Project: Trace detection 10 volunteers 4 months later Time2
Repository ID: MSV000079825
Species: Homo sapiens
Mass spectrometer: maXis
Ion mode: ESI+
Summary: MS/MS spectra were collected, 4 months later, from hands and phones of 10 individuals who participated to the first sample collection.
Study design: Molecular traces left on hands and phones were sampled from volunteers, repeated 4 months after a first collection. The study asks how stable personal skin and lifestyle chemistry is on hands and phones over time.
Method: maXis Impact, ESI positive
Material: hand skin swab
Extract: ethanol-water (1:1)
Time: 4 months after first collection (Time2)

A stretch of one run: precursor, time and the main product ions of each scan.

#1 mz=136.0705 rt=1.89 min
strong (>30%): 136.0738
medium (5-30%): 80.0598 103.0111 119.8682 117.9594 82.0883 98.9889 117.9799
weak (<5%): 133.0278

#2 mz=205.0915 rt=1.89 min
strong (>30%): 188.0711 189.0718
medium (5-30%): 146.0605 187.9206 173.0521 181.0144 172.0273 173.1254 152.0747 176.1078 187.0649 187.1302 130.0626 136.0681 183.0202 203.0217 132.0814 159.0912 136.9425 111.0419 176.9698 147.0657

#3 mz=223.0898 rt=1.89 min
strong (>30%): 223.0928
medium (5-30%): 94.0560 141.9586 215.0717 202.0417 164.9211 169.0281 204.0922 191.0905 207.1000 206.0759 84.9585 174.0248 216.0623 96.9599 188.1308 182.0737 159.1074 169.1886 189.0409 97.9639 173.0469

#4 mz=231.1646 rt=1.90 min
strong (>30%): 231.1676 204.0353 212.9492 209.0522 196.9285
medium (5-30%): 211.9832 197.0096 95.0953 197.1241 229.0418 181.0707 178.1102 85.0962 146.0633 161.1423 95.0798 189.0354 212.9695 171.0576 173.1987 95.1264 129.1020

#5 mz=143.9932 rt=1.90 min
strong (>30%): 122.0184 104.0097 117.0866 125.9943 96.9599 115.9611 84.9616 85.9594 138.9457 125.1036 126.0962 99.0840 118.9656 125.9908 100.9670 97.0990
medium (5-30%): 128.0211

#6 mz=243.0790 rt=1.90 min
strong (>30%): 243.0823 168.1185 180.0384 226.0845 183.1037 231.0612 83.0269 224.0988 197.9941 134.9422 166.0835
medium (5-30%): 178.1128 181.0478 166.0553 230.0761 209.0781 214.0834 136.9215 169.0824 185.0777 183.0579 99.0820

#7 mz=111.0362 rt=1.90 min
strong (>30%): 88.0225
medium (5-30%): 79.0143 97.0285 89.0019 90.0065 87.0015 109.0169 99.0087 96.0065 97.9521 100.9510 109.1229 97.0500

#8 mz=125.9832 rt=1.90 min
strong (>30%): 84.9578 115.0283 116.0530 93.9537 125.9845 98.0053 98.9573 118.0469 80.9938 85.0613 97.9895
medium (5-30%): 116.0337 77.0400 115.1521

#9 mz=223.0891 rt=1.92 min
strong (>30%): 223.0931
medium (5-30%): 182.2080 101.9534 97.9934 211.0338 127.0703 141.9608 181.0820 187.0459 205.0825 166.0860 86.0942 181.9877 188.1007 183.0956 207.1601 177.1129 97.9639 214.0776 140.9588 212.2093 213.2049

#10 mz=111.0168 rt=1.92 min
strong (>30%): 97.0059 100.0134 99.0134 109.0169 88.0257 79.0162 101.0070 105.0084 97.0304 87.0033 108.9919 109.0356
medium (5-30%): 97.1069 89.9027 96.0058

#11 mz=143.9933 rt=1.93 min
strong (>30%): 122.0175 84.9575 125.9860 126.1007 142.0453 98.1038 104.0060 83.0813 111.9940 143.9961 125.0947 125.9622 107.0856 116.9660 126.1230 97.9875 136.0264
medium (5-30%): 100.9650 125.0569

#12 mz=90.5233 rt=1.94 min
strong (>30%): 79.0157 88.0227 88.0021
medium (5-30%): 87.0017 79.0727

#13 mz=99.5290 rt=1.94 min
strong (>30%): 88.0218 97.0285 84.9567 97.0089 79.0161 82.0105 89.0066

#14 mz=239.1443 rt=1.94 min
strong (>30%): 133.0864 89.0574 203.0927 229.0449 98.1019 218.0416 151.0922 196.1195 221.0081 200.0325 187.0541 222.1072 139.0514 159.0849 223.1347 136.1133 116.9876 137.1079 222.1280 181.0846 195.1341 221.9945

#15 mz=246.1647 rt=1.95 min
strong (>30%): 130.0513 157.0705 187.1176 188.0681 85.0291 205.0915 187.0971 173.0522 192.1182 201.1431 183.0688 146.0754 154.9550 176.0365 227.1332 219.0125 229.2166 114.0889 99.9975 202.9707 206.9197 183.1038

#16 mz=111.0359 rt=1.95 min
strong (>30%): 99.0101 101.0471 79.0214 91.0082 106.0122 97.0207 99.9298
medium (5-30%): 98.8643

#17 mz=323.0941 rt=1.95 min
strong (>30%): 277.0967 278.0959 251.0820 304.1474
medium (5-30%): 155.0492 205.0345 236.1015 234.0692 275.0780 205.0715 119.0025 139.0467 273.0693 291.9742 115.0412 191.1897 233.0713 321.1502 178.9985 247.2422 189.0393 303.0446

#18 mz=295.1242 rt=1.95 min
strong (>30%): 86.0932 166.0892 148.0763 112.0578 213.0917 186.0891 269.1533 272.9839 164.0992 120.0788 183.0947 252.9738 130.0536 137.0567 181.0833 182.0827 237.1209 79.0143 266.0669 158.9167 277.1230 155.0987

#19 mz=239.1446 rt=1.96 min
strong (>30%): 133.0861 89.0603
medium (5-30%): 109.0646 113.1384 197.0654 223.1999 93.0856 181.9447 134.0881 119.0871 218.0385 151.0970 216.0476 179.0846 195.1238 110.1022 203.1464 85.1017 158.9567 162.9944 186.0997 197.0430

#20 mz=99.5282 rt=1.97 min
strong (>30%): 96.0136

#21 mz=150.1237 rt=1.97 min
strong (>30%): 150.1274
medium (5-30%): 132.0024 128.0179 97.0304 148.0253 109.0106 135.1064
weak (<5%): 110.0040 131.9716 111.9687 122.0438 84.9548 118.9612 141.9933 105.9609 105.9896

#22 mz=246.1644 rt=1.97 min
strong (>30%): 187.0929 85.0282 224.9875 140.0882 203.0613 230.9250 232.0363 144.1023 183.0228 225.0651 169.0876 95.0953 129.0703 188.1061 86.0277 218.8651 227.1690 225.8989 154.0791
medium (5-30%): 153.0876 103.0717 182.9474

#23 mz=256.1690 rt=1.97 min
strong (>30%): 239.1483 133.0927 175.0212 103.0789 221.1825 117.0930 177.1117 240.1483 182.9986 219.2193 238.2259 135.1155 194.0900 216.0564 195.0978 85.0998 197.0402 173.1332 125.1281 181.1563
medium (5-30%): 143.1053 216.9320

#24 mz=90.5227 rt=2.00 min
strong (>30%): 79.0168 88.0226
medium (5-30%): 87.0051 89.0010 88.1151

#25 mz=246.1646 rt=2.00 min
strong (>30%): 246.1683 187.0979 85.0269
medium (5-30%): 185.0856 123.0772 203.1037 204.0778 108.0795 179.0382 203.1378 137.0674 227.1329 116.0894 169.0823 229.1771 125.0323 199.1017 188.0964 233.1077 144.1022 229.1048 229.1561

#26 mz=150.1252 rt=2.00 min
strong (>30%): 150.1280
medium (5-30%): 132.0008 107.1236 127.0477 128.0165 107.0371 147.0510 146.0300
weak (<5%): 147.0317 105.9609 133.0047 135.1054 84.9566 126.9692 107.0516 131.0039 133.8369 130.9583

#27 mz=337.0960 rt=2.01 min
strong (>30%): 225.1120 335.1686 223.0920 182.0870 209.0837 174.0877 130.1556 328.6761 222.0506 137.0728 255.0702 235.0687 243.0414 247.1449 116.0722 335.1122 109.0957 137.1288 149.0124 270.1204 219.0653 287.7822

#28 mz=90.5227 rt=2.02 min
strong (>30%): 88.0215 79.0178
medium (5-30%): 89.0217

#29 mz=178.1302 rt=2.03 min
strong (>30%): 178.1330
medium (5-30%): 150.0118 136.0717 156.0394 154.0840 95.0623 135.0647 141.0958 134.0973 149.9761 123.0772 148.9785 106.0162 99.0008 159.0395 168.0849 81.0673 163.9919 132.9772 132.0048 123.0397 176.1235

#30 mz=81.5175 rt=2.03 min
strong (>30%): 79.0172
medium (5-30%): 79.9387

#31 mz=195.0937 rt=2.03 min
strong (>30%): 195.0911 136.0727
medium (5-30%): 133.0920 164.0403 136.9401 119.0849 153.9531 172.9761 82.0198 182.9555 179.9502 183.0524 135.0502 188.0515 137.0845 138.0625 176.0416 93.0702 145.0307 166.0680 180.0303 177.8737

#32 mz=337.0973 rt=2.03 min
strong (>30%): 335.1681 223.0918 116.0701 241.1154 225.1128 181.0813 183.0901 138.0603 203.9755 321.1035 221.0523 264.1158 134.0443 182.0789 299.1350 299.1798 262.9979 139.8880 335.1046 149.0951 210.1124 198.9389

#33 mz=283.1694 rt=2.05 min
strong (>30%): 89.0583 177.1131 265.1518 134.0868 223.0999 191.0986 269.7965 97.0989 229.2132 133.0804
medium (5-30%): 169.0460 238.2221 103.0716 241.0905 247.2418 164.9771 196.1387 221.1291 222.9887 170.8519 197.0485 179.0462

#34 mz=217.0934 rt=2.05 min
strong (>30%): 144.0806 183.0990
medium (5-30%): 196.0830 131.0084 135.9612 188.0651 171.1095 184.0446 145.0810 128.0570 139.0793 145.9958 153.0161 141.0532 165.0871 197.0932 200.0717 185.9042 184.1904 154.9127 178.8279 154.9820

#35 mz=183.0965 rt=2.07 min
strong (>30%): 183.0986 141.9565 165.0874 161.9683 109.0999 137.0954 127.9759 159.9668
medium (5-30%): 97.9664 142.0572 171.0470 123.0506 125.0598 98.9834 166.0554 151.0504 141.0886 177.0252 167.0928 144.0854 166.1024 171.0678

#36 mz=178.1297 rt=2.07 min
strong (>30%): 178.1328 136.0717
medium (5-30%): 175.0869 106.0961 161.1345 145.0498 144.0448 150.0101 171.1094 116.0357 133.0115 137.0737 147.0461 158.0796 141.0366 157.0303 157.8244
weak (<5%): 77.0976 131.1041 151.0137 156.1561

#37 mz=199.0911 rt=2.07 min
strong (>30%): 199.0918 106.9897 166.0499 141.0886 187.0674 175.1079 135.0854 159.0294 158.0055 191.0985
medium (5-30%): 142.0578 109.0645 167.0182 183.0916 180.9419 174.9526 154.1209 175.0696 146.9592 83.0812 114.9748 99.0393

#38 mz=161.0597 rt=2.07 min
strong (>30%): 161.0618 143.9604 148.0542 149.0407 129.0367 138.0458 139.0511 120.9731 147.0485 137.0588 141.9607 97.9716 131.0038 114.0908 126.0335 84.9584 143.9946
medium (5-30%): 115.9735 116.0636 146.0655 150.1198 125.0901

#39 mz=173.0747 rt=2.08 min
strong (>30%): 150.0155 131.0312 104.0133 157.0677 132.0058 156.0616 161.0436 114.0940 162.0453 116.9831 122.0371 84.0765 138.0181 95.0875 155.1147 154.0938 138.1023 168.0331 137.0638 166.0525 124.0816 126.9467

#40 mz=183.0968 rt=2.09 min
strong (>30%): 165.0896 161.9651 141.9605 159.9655 155.1035 117.9826 143.9555 147.0752 146.0392 159.0601 164.0631 143.0506 127.0859 119.0836 99.9684 140.0693 101.9481 125.9286 133.0301 145.9935 97.9675 123.0793

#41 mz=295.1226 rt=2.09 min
strong (>30%): 166.0878 120.0804 145.0691 89.0686 262.0982 225.0352 253.1445 84.0382 147.0366 285.0843 180.0730 86.0919 175.0686 186.0863 217.1020 97.0343 137.0752 149.0635 76.0023 131.0450 139.0395 266.1965

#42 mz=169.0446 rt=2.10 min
strong (>30%): 169.0484 123.0816 147.0704 141.1289
medium (5-30%): 136.0379 137.0472 108.0340 138.0403 162.9859 161.0513 112.0761 86.9587 150.0200 154.0890 141.0556 109.0667 113.0389 126.9513 109.0283 152.0796 153.0875 151.0456

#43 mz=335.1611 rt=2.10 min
strong (>30%): 223.0906 228.0788 238.0963 253.1382 193.1069 101.0710 177.1022 256.0374 136.0472 291.1022 151.0798 209.1557 233.0105 168.0668 317.1464 273.9611 167.0698 109.0293 188.1116 192.0877 127.1443 317.1110

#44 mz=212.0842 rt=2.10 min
strong (>30%): 143.9959 94.0617 136.0634 91.0537 189.1284 204.0949 195.0616 169.0860 142.0146 84.9544 125.9879 194.0816 95.0875 200.9906 193.0875 203.0386 193.9680 175.0739 183.0094 155.0713 177.0916 79.0302

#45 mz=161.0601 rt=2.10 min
strong (>30%): 118.0404 118.9807 139.0794 91.0328 101.9513 111.0313 127.0276 147.0631 114.0591 147.0462 138.0399 126.0403 130.9379 101.0021 112.0382 125.9844 93.0664 142.0905 159.0471 143.9566 115.0859 102.9646

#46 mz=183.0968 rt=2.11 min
strong (>30%): 183.1005 125.0565
medium (5-30%): 165.0899 141.9578 159.9686 99.0431 143.9996 155.1046 97.9658 166.0941 161.0640 141.0877 93.0722 134.0259 156.1389 105.1431 105.0655 85.9502 95.0604 131.0359 161.9684 156.0768

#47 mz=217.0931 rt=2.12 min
strong (>30%): 144.0799 145.0892 183.1016 200.1000
medium (5-30%): 167.1084 199.1330 130.0739 188.0680 142.0407 136.0797 204.0694 124.0839 153.0901 140.0458 128.9460 152.9842 181.0680 84.9567 142.1214 202.1180 116.0745 184.1069

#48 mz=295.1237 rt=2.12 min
strong (>30%): 120.0793 166.0835 136.0735 183.0983 84.0492 280.1060 103.0556 130.0475 265.1002 233.1078 251.1378
medium (5-30%): 167.0839 190.1124 264.0610 267.1265 132.1043 241.0290 119.0481 259.1103 119.9488 254.0447 239.0617

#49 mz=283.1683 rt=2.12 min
strong (>30%): 202.1039 265.1326 81.0655 262.0693 178.1101 97.0951 239.1478 205.2025 250.0918 186.9451 201.1228 166.0578 251.0716 234.0660 184.1447 89.0591 281.1696 149.1292 164.0710 133.0858 215.0688 281.2230

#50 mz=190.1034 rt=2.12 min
strong (>30%): 168.0695 144.1011 172.0906 118.0880 109.1000 98.9561 144.0617 182.0656 145.0993 148.9911 153.1295 130.0853 110.8469 125.9890 162.0430 183.0714 104.0074 112.1120 166.0655
medium (5-30%): 149.1122 172.9552 173.0364

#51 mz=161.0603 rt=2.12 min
strong (>30%): 161.0628 139.0495 120.0316
medium (5-30%): 113.0369 129.0352 130.0444 142.1001 141.0533 157.0629 115.0966 119.0958 138.0392 132.0357 151.0701 101.9513 115.9951 126.0515 100.9810 145.1051 97.9678 143.1221 97.0971

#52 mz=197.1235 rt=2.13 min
strong (>30%): 197.1273
medium (5-30%): 176.0153 166.0014 112.9882 99.1157 179.0743 97.9855 139.0419 111.0125 166.0620 181.0835 148.0617 155.0739 158.0018 135.0832 125.0636 172.1239 173.0128 181.1564 187.1248 176.0497 178.9798

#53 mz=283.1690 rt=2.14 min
strong (>30%): 283.1712 177.1133 89.0569 223.0893 133.0871 221.0879 216.0389 181.0599 275.0460 86.0997 156.0742
medium (5-30%): 87.0441 125.0546 244.2438 219.0964 102.0217 170.0024 205.0828 215.0746 248.0846 134.0881 189.7941

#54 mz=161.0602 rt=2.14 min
strong (>30%): 161.0623 139.0484 143.9622
medium (5-30%): 138.0412 117.0177 115.0368 148.0568 150.0542 100.0810 108.0568 128.9573 147.0511 97.9875 143.0697 101.9473 138.9316

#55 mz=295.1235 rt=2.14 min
strong (>30%): 166.0848 136.0724 120.0785 191.0382 263.1465 270.9913 117.9993 264.1450 278.1012 131.0678 168.0798 229.0507 114.0867 234.1025 149.0611 183.9260 199.1186 171.0628 185.1047 280.1326 256.0345 173.1358

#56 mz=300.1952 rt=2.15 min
strong (>30%): 283.1732 223.0953 257.2487
medium (5-30%): 280.0693 89.0611 155.0342 196.0302 167.0750 178.0357 268.0702 286.9692 121.0433 226.0784 223.0186 293.1348 181.0875 122.0527 181.9635 285.1784 158.9844 136.9308 218.0620

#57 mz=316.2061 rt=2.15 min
strong (>30%): 216.1206 149.0600 150.0590 185.0919 309.8416 123.1170 246.0730 199.1776 225.0442 293.0905 199.1495 155.1383 127.0747 141.0864 153.0162 213.0537 300.1681 230.0398 237.0227
medium (5-30%): 102.0619 172.0586 217.0815

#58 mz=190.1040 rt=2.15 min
strong (>30%): 144.1019 190.1059
medium (5-30%): 97.1010 159.0722 161.0690 118.9634 163.0528 171.0315 178.0517 113.9358 168.0540 172.0989 150.1249 166.0347 84.9604 179.9769 187.1193 126.1275 99.9695 169.0280 115.0026 156.0867

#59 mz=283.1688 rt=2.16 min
strong (>30%): 89.0588 133.0859 177.1100 151.0946 257.0641 195.1729
medium (5-30%): 179.9903 158.9970 161.0691 241.1094 83.0813 212.0672 261.2440 258.0222 170.0465 125.1281 221.0435 239.1557 265.1635 223.1278 101.9453 131.0724

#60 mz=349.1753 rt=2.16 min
strong (>30%): 185.0787 186.0845
medium (5-30%): 301.9576 259.0911 317.0367 130.1625 291.0837 154.0592 186.1053 137.0590 155.0665 292.0013 315.0730 290.8155 289.2158 201.0386 303.1797 226.0187 153.0541 291.2332 347.2152 261.0233
